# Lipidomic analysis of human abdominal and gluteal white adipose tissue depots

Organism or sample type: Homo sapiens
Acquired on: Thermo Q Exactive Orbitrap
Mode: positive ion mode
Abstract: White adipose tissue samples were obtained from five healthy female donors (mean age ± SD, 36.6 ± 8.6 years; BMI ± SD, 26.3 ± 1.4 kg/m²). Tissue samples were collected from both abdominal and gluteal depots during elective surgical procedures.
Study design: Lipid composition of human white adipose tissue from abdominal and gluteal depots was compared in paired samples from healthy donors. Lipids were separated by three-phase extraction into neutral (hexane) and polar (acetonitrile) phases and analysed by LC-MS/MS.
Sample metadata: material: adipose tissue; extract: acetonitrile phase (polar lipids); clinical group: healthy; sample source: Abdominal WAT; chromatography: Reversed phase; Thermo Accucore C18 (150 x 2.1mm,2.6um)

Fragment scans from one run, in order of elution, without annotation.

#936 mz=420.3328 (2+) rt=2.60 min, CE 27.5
66.3614   29; 80.9486   14; 81.0706   21; 83.0863   21; 84.0815   18; 89.0604   45; 95.0862   17; 96.9627   13; 107.0862   20; 109.1018   21; 121.1018   25; 123.1173   48; 133.0862   50; 135.1172   92; 140.1437   18; 149.1329   15; 151.0967   16; 153.1278   21; 159.0658   11; 164.9210   20; 171.1260   10; 171.1383   24; 191.1798   44; 195.1232   100; 202.1077   45; 212.1651   18; 216.1234   71; 217.1270   11; 258.1706   14; 284.8498   11; 294.8789   15; 312.7152   53; 313.2172   32; 341.2437   28; 541.3481   14; 542.3532   10

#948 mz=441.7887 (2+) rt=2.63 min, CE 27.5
65.5784   27; 81.0706   19; 84.0814   13; 89.0603   13; 90.9773   11; 96.9623   7; 102.0919   77; 121.0653   6; 123.1172   60; 133.0860   11; 159.0656   11; 165.0914   6; 184.1335   17; 184.1700   16; 193.1388   9; 202.1078   41; 216.1234   100; 220.9350   16; 234.1778   19; 264.6680   8; 284.1859   26; 284.6836   48; 285.1839   16; 288.9227   8; 291.1938   10; 334.7280   91; 335.2299   18; 357.1476   24; 385.2695   8; 391.7440   21; 441.7886   36; 485.2871   24; 585.3760   29; 586.3787   8; 628.4170   8; 699.4071   7

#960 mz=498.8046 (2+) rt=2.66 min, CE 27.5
81.0707   11; 84.0816   9; 89.0604   7; 90.9774   8; 95.0861   3; 96.9637   6; 115.0395   3; 123.1172   36; 133.0863   5; 158.9644   13; 159.0656   9; 164.9209   57; 166.1592   5; 176.0922   6; 184.1333   6; 202.1078   26; 216.1235   100; 226.9518   12; 242.1392   5; 245.1499   3; 250.1547   4; 284.1870   10; 284.6837   41; 285.1832   6; 291.1938   16; 294.8790   28; 297.6912   4; 298.2019   7; 362.8664   6; 371.1628   3; 391.7437   30; 392.2440   3; 485.2862   17; 486.2901   3; 498.8044   9; 699.4072   15

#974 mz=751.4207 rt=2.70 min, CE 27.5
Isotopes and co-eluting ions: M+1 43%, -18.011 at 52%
96.9630   8; 104.8982   2; 118.9801   2; 121.0129   2; 283.2709   2; 399.1542   2; 649.3492   5; 677.3419   30; 677.3960   3; 678.3528   3; 694.3417   2; 695.3564   8; 740.7323   2; 751.4148   100

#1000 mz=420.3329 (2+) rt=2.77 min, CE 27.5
60.0817   10; 66.3602   10; 66.3623   26; 80.9486   12; 81.0706   15; 83.0862   17; 84.0815   21; 89.0604   35; 90.9773   17; 95.0862   30; 96.9631   10; 107.0708   10; 107.0861   16; 109.1018   21; 121.1015   26; 123.1172   46; 133.0865   31; 135.1172   100; 140.1437   24; 149.1330   10; 151.0968   17; 153.1278   19; 158.9646   10; 164.9210   18; 171.1260   10; 171.1384   18; 191.1797   41; 195.1232   88; 202.1075   37; 209.1905   13; 212.1650   19; 216.1234   53; 284.1866   9; 294.8792   23; 312.7162   24; 313.2166   34

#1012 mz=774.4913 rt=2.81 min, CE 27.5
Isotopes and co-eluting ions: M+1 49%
57.0707   1; 96.9631   2; 141.0661   5; 159.0768   21; 181.0500   3; 191.1072   1; 209.1176   15; 219.1022   2; 219.1748   2; 237.1126   100; 259.1698   4; 265.1803   4; 293.1752   43; 297.1700   2; 307.1294   9; 325.1405   1; 363.1919   9; 395.1823   3; 451.2449   8; 469.2554   2; 561.2451   3; 617.3076   3

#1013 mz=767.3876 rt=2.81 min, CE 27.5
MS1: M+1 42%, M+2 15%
80.8834   1; 89.0605   1; 96.9651   2; 109.9083   1; 118.0647   1; 202.8692   1; 279.7567   1; 473.2052   1; 559.2601   1; 571.2656   1; 711.3417   1; 734.3910   6; 749.4009   4; 767.3895   100

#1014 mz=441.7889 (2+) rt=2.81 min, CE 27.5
66.3158   11; 81.0707   18; 84.0814   9; 85.0655   6; 90.9772   9; 96.9644   6; 102.0919   80; 123.1172   62; 159.0653   12; 176.0921   6; 184.1338   19; 184.1701   14; 202.1079   31; 216.1235   100; 220.9346   18; 234.1779   23; 234.6799   6; 245.1501   8; 250.1545   7; 264.6685   9; 284.1864   21; 284.6838   46; 285.1844   15; 288.9225   9; 291.1940   10; 334.7281   66; 335.2297   25; 357.1475   28; 385.2708   6; 391.7442   16; 441.7892   37; 485.2876   16; 585.3760   27; 586.3782   7; 628.4169   6; 699.4060   13

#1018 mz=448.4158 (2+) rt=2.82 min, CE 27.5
65.5588   10; 71.0862   2; 80.9486   1; 85.1018   1; 87.0447   1; 89.0604   11; 90.9773   2; 96.9620   2; 96.9655   2; 107.0707   1; 107.9673   2; 133.0862   10; 149.1174   2; 155.0993   1; 158.9644   2; 164.9206   3; 177.1126   5; 219.1748   100; 230.2482   39; 294.8785   2; 306.8523   3

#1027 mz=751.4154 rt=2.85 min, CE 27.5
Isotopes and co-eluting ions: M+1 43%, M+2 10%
65.9910   1; 333.1686   1; 370.1994   1; 399.1886   1; 441.2369   4; 457.2319   5; 473.2270   1; 500.2498   1; 513.2590   1; 514.2664   1; 675.3633   1; 676.3701   1; 677.3420   1; 694.3427   1; 695.3527   5; 703.3938   1; 718.4175   12; 751.4156   100

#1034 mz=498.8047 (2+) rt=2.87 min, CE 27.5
81.0707   14; 84.0814   12; 89.0604   10; 90.9773   9; 96.9620   7; 96.9655   9; 115.0397   4; 123.1172   43; 133.0862   6; 158.9645   16; 159.0655   10; 164.9209   64; 166.1595   6; 184.1337   11; 202.1077   28; 216.1234   100; 217.1266   3; 226.9517   18; 229.1309   3; 250.1546   8; 284.1863   12; 284.6840   35; 285.1819   9; 291.1938   17; 294.8794   23; 298.2019   8; 362.8661   11; 367.2608   4; 371.1641   4; 391.7441   41; 416.2288   5; 485.2864   15; 498.8059   10; 528.3288   3; 699.4073   13; 742.4482   5

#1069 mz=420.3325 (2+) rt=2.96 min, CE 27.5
60.0816   14; 66.3623   22; 80.9485   15; 81.0706   13; 83.0862   15; 84.0814   9; 89.0603   28; 90.9774   8; 95.0862   26; 96.9642   13; 107.0861   15; 109.1017   14; 121.1017   16; 123.1172   40; 133.0863   25; 135.1172   82; 140.1438   15; 149.1328   15; 151.0969   18; 153.1279   20; 164.9205   23; 171.1259   10; 171.1382   16; 191.1799   42; 195.1231   100; 202.1078   32; 209.1907   8; 212.1651   9; 216.1234   50; 216.9229   8; 217.1270   9; 284.1864   9; 294.8794   18; 312.7151   34; 313.2171   30; 341.2448   10

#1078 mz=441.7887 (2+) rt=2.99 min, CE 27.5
81.0706   28; 84.0815   15; 85.0655   7; 90.9773   13; 96.9647   16; 102.0919   80; 107.9674   8; 123.1172   65; 159.0656   11; 176.0920   7; 184.1336   16; 184.1699   18; 202.1077   42; 216.1234   100; 220.9350   25; 234.1782   20; 250.1550   8; 264.6680   7; 284.1861   25; 284.6837   61; 285.1844   19; 288.9225   15; 291.1947   12; 302.1972   8; 334.7281   93; 335.2297   27; 357.1478   29; 391.7440   28; 392.2456   8; 441.7887   32; 485.2858   19; 528.3287   7; 585.3752   29; 586.3785   7; 628.4167   7; 699.4060   11

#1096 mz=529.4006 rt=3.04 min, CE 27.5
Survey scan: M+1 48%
86.0971   4; 104.1075   1; 125.0001   1; 184.0738   100

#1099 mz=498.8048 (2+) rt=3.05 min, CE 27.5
81.0706   7; 84.0815   7; 89.0604   5; 90.9772   10; 96.9621   8; 96.9657   8; 115.0396   4; 123.1173   45; 133.0862   5; 158.9644   18; 159.0657   12; 164.9208   67; 166.1598   4; 184.0739   7; 184.1339   6; 185.0772   4; 202.1080   27; 216.1235   100; 217.1271   6; 226.9519   16; 242.1396   4; 250.1548   4; 284.1859   13; 284.6838   38; 285.1837   10; 291.1940   7; 294.8790   25; 298.2018   6; 362.8657   15; 371.1641   5; 391.7445   35; 392.2459   4; 485.2867   14; 528.3285   5; 699.4081   14; 742.4474   5

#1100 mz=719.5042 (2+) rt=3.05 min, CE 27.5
102.0681   6; 103.4326   4; 113.0599   3; 117.0914   17; 124.0810   7; 131.0706   6; 133.0863   100; 146.0940   5; 149.1181   4; 152.6480   3; 161.1174   6; 164.1049   4; 164.9201   4; 175.0970   5; 177.1125   40; 203.1108   4; 214.7947   3; 221.1387   13; 226.9518   3; 283.1761   4; 326.5844   3; 327.2010   4; 334.6856   3; 357.1467   5; 362.8661   10; 371.1633   9; 385.1786   9; 390.0507   3; 397.2413   4; 640.2548   4; 1116.8015   4; 1269.1045   4

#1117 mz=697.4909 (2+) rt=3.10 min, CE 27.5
96.9632   9; 97.1017   5; 99.5081   3; 102.0682   5; 106.5580   3; 111.1174   5; 114.7102   3; 117.0915   16; 124.0809   6; 131.0707   10; 133.0863   100; 149.1176   11; 155.0994   8; 177.1125   42; 199.1257   7; 210.9583   3; 211.4724   3; 221.1390   10; 283.1755   6; 357.1485   9; 561.0508   6; 624.4497   4; 890.8379   3; 1123.4094   4

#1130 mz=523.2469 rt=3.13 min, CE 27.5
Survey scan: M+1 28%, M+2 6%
54.0445   1; 57.0707   1; 60.0815   1; 69.0707   1; 71.0864   1; 80.9485   1; 86.0971   6; 89.0604   1; 96.9617   2; 96.9650   6; 104.1075   1; 135.1173   1; 145.0234   1; 164.9212   1; 182.8680   1; 184.0738   100; 185.0771   28; 188.8064   1; 296.1411   1; 333.8497   1; 419.4845   1; 433.9305   1; 523.2470   55

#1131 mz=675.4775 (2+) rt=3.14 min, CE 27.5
96.9625   13; 96.9658   5; 97.1018   9; 102.0681   8; 107.0709   3; 111.1173   7; 117.0915   12; 121.1230   4; 124.0811   9; 125.5208   3; 131.0706   6; 133.0863   100; 146.0939   5; 149.1176   14; 155.0995   5; 161.1180   4; 168.1072   3; 175.0970   6; 177.1125   43; 184.0740   5; 201.1128   3; 221.1387   7; 265.1642   3; 283.1758   3; 285.2784   3; 309.1914   4; 316.3394   3; 357.1477   4; 361.5485   3; 412.8376   3; 418.2605   3; 590.7134   3; 594.7836   3; 644.5197   3; 1062.1301   3; 1281.0796   3

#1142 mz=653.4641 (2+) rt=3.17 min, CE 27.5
96.9622   5; 96.9654   6; 97.1017   8; 102.0681   11; 107.0708   5; 107.8720   2; 110.8708   2; 117.0915   19; 121.1228   3; 124.0809   7; 126.7334   2; 131.0706   8; 133.0863   100; 141.1641   3; 146.0941   5; 149.1177   19; 155.0992   9; 159.1020   4; 168.8046   3; 175.0967   5; 177.1125   41; 178.1153   2; 184.0736   7; 199.1261   4; 221.1386   12; 239.1490   3; 265.1653   5; 283.1752   4; 357.1471   3; 435.8607   3; 602.0638   3; 773.6356   3; 783.6927   3; 944.5689   3; 1192.2362   3; 1285.7856   3

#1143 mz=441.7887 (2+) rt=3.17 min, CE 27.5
62.0609   6; 81.0706   17; 84.0814   9; 90.9772   14; 96.9627   15; 102.0919   92; 123.1173   67; 143.0945   9; 159.0656   8; 184.1337   19; 184.1700   16; 193.1389   8; 202.1077   45; 216.1235   98; 217.1264   8; 220.9348   32; 234.1783   20; 250.1549   7; 264.6685   8; 284.1863   19; 284.6838   45; 285.1844   11; 288.9226   19; 291.1939   10; 334.7281   100; 335.2300   25; 357.1471   30; 385.2701   7; 391.7449   17; 392.2469   9; 441.7886   47; 485.2864   23; 585.3755   28; 586.3794   6; 628.4172   11; 699.4039   13

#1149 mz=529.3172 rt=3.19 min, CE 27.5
86.0971   5; 104.1075   1; 125.0002   1; 133.1015   5; 134.1049   2; 149.0964   1; 184.0738   100

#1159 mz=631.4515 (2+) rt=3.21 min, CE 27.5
87.0448   22; 89.0604   91; 90.0637   3; 96.9627   8; 97.1017   6; 102.0681   6; 107.0707   6; 111.1174   3; 113.0601   4; 113.1330   3; 117.0915   12; 121.1227   5; 124.0811   8; 125.1328   3; 130.0867   3; 131.0707   8; 131.1069   3; 133.0864   100; 134.0897   3; 146.0937   2; 149.1177   16; 155.0994   7; 164.1046   3; 164.9207   3; 175.0970   4; 177.1126   34; 216.9232   3; 221.1389   7; 312.5798   3; 327.2009   4; 460.5269   2; 569.0321   2; 651.4335   2; 757.0010   2; 1078.0397   3; 1229.2429   2

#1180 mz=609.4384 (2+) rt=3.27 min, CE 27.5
85.1018   14; 87.0448   20; 89.0604   96; 96.9624   8; 96.9658   5; 97.1017   4; 102.0681   6; 104.1074   6; 105.0704   4; 107.0710   3; 111.1173   3; 113.0600   4; 117.0915   14; 119.3317   3; 121.1227   3; 124.0812   12; 131.0706   8; 131.1069   3; 133.0863   100; 134.0896   4; 135.1019   3; 146.0943   3; 149.1176   16; 155.0993   4; 175.0966   3; 177.1126   33; 199.1258   4; 221.1389   8; 262.0541   3; 275.5011   3; 283.1754   4; 319.1758   3; 327.2022   5; 492.3092   9; 493.2143   3; 645.7933   3

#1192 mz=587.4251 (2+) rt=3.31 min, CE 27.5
83.0862   6; 85.1019   18; 87.0447   22; 89.0604   100; 96.9630   7; 97.1018   7; 102.0681   4; 107.0709   7; 111.1173   4; 117.0915   13; 121.1230   4; 124.0812   5; 131.0708   8; 133.0863   100; 146.0945   6; 149.1176   13; 155.0991   7; 157.8569   3; 159.1020   4; 164.9210   4; 177.1126   33; 199.1259   4; 221.1390   4; 232.8027   3; 248.3105   3; 265.1656   6; 283.1754   5; 309.1922   3; 429.1536   3; 486.9421   3; 487.8501   3; 527.5384   4; 530.2578   3; 552.5073   5; 842.6641   3; 851.7141   3

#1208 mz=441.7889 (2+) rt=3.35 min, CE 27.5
66.3658   16; 81.0707   18; 83.0862   8; 84.0815   13; 89.0602   6; 90.9773   14; 102.0920   84; 107.9674   8; 123.1173   76; 143.0944   7; 159.0655   9; 176.0922   6; 184.1335   18; 184.1701   17; 193.1391   7; 202.1079   40; 216.1235   100; 217.1269   8; 220.9350   31; 234.1782   34; 264.6683   9; 284.1862   23; 284.6841   48; 285.1842   7; 288.9225   18; 291.1938   7; 327.2286   7; 334.7285   75; 335.2299   15; 357.1472   35; 391.7435   18; 441.7886   47; 485.2870   29; 585.3768   27; 628.4182   7; 699.4074   12

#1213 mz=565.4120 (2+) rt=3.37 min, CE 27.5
80.0553   4; 81.0707   8; 83.0863   11; 85.1019   16; 87.0448   22; 89.0604   100; 95.0862   6; 96.9632   7; 97.1018   9; 102.0682   10; 105.0707   8; 106.1156   3; 107.0709   3; 111.1173   4; 117.0916   8; 121.1021   3; 121.1227   6; 124.0815   3; 130.0866   5; 131.0706   3; 133.0863   93; 149.1178   16; 164.9212   5; 175.0972   8; 177.1125   39; 199.1261   7; 221.1389   10; 279.2123   3; 371.1630   10; 478.1190   4; 480.6239   3; 511.5521   3; 764.3549   3; 764.9140   5; 894.3903   3; 1121.5222   3

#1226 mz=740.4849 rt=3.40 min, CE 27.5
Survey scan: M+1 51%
203.1071   3; 259.1699   100

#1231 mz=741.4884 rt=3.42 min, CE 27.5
65.9409   3; 65.9428   2; 96.9626   2; 159.0769   1; 203.1074   3; 204.1105   1; 259.1699   100; 260.1732   63; 307.1290   2; 323.1600   42; 366.2023   3; 370.2004   2; 392.1819   3; 407.1562   3; 441.2372   40; 441.2688   1; 463.2191   24; 481.2301   8; 685.3448   6

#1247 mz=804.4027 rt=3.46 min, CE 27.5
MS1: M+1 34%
79.9336   2; 79.9363   4; 89.0604   5; 96.9641   2; 107.9673   1; 133.0863   4; 259.1704   1; 719.4257   100; 758.3761   1

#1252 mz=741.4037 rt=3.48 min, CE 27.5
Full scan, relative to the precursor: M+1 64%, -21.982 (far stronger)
96.9620   1; 96.9655   1; 159.0766   1; 163.0479   1; 203.1071   1; 259.1698   13; 260.1732   9; 307.1294   1; 308.1329   1; 323.1600   36; 364.1879   1; 366.2026   4; 370.1998   2; 392.1812   2; 407.1568   2; 441.2371   33; 463.2190   21; 481.2299   6; 685.3442   6; 741.4075   100

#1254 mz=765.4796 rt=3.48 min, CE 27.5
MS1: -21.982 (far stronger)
69.0456   100; 96.9636   2

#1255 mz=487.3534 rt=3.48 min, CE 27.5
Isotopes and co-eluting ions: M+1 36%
62.0609   20; 74.9462   1; 81.0706   2; 83.0863   1; 95.0861   2; 96.9620   4; 96.9656   4; 97.1018   1; 121.1016   1; 124.0164   1; 135.1173   2; 149.1331   1; 155.0107   3; 202.0584   1; 205.2036   1; 210.2206   1; 216.0638   3; 272.2970   3; 287.7457   1; 315.3393   7; 333.2765   1; 346.3340   100; 354.9048   1; 360.1638   1

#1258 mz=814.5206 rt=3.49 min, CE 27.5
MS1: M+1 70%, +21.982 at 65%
58.0659   2; 96.9644   4; 118.0868   100; 118.1232   2

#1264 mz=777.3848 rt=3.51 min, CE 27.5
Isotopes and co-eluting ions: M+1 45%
79.9337   2; 79.9364   4; 80.9486   8; 96.9629   2; 96.9656   1; 441.2379   2; 719.4258   100; 741.4072   5

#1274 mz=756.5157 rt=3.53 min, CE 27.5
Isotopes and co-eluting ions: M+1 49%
58.0661   1; 59.0613   31; 60.0565   79; 60.0817   100; 85.0767   3; 89.0604   2; 96.9650   3; 133.0864   1; 159.0771   1; 259.1704   2; 307.1300   1; 477.7124   1

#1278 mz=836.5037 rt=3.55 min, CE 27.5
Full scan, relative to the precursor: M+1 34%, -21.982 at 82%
74.0973   7; 89.0603   1; 96.9648   3; 140.0685   100; 720.4273   1

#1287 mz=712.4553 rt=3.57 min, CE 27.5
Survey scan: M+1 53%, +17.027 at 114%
89.0604   1; 203.1072   3; 259.1699   100; 260.9930   1

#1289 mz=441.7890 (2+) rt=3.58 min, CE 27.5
65.8740   28; 81.0707   20; 83.0862   8; 84.0815   12; 85.0655   7; 89.0604   9; 90.9773   12; 95.0862   9; 96.9623   8; 102.0919   83; 107.9674   10; 123.1173   66; 159.0657   12; 184.1339   16; 184.1697   15; 202.1079   38; 216.1236   100; 220.9350   25; 234.1783   30; 264.6682   7; 284.1863   24; 284.6839   36; 285.1846   12; 288.9226   19; 291.1941   9; 298.2018   8; 334.7283   86; 335.2298   22; 357.1479   33; 391.7444   18; 441.7894   36; 485.2873   15; 585.3766   21; 586.3795   9; 628.4177   7; 699.4045   13

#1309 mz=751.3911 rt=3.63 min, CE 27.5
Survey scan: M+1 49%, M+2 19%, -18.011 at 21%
96.9641   13; 98.1022   3; 109.0930   4; 128.9628   3; 184.0726   4; 194.9379   4; 211.7542   4; 277.8842   4; 300.3157   4; 343.1324   6; 360.9580   4; 382.3279   5; 441.2375   8; 457.2329   10; 500.2502   5; 601.7667   4; 637.2534   10; 638.2715   4; 649.3468   16; 660.0775   4; 677.3428   36; 678.3489   6; 694.5161   4; 695.3318   19; 699.8083   5; 703.3948   6; 718.4175   28; 733.4017   6; 751.3940   100
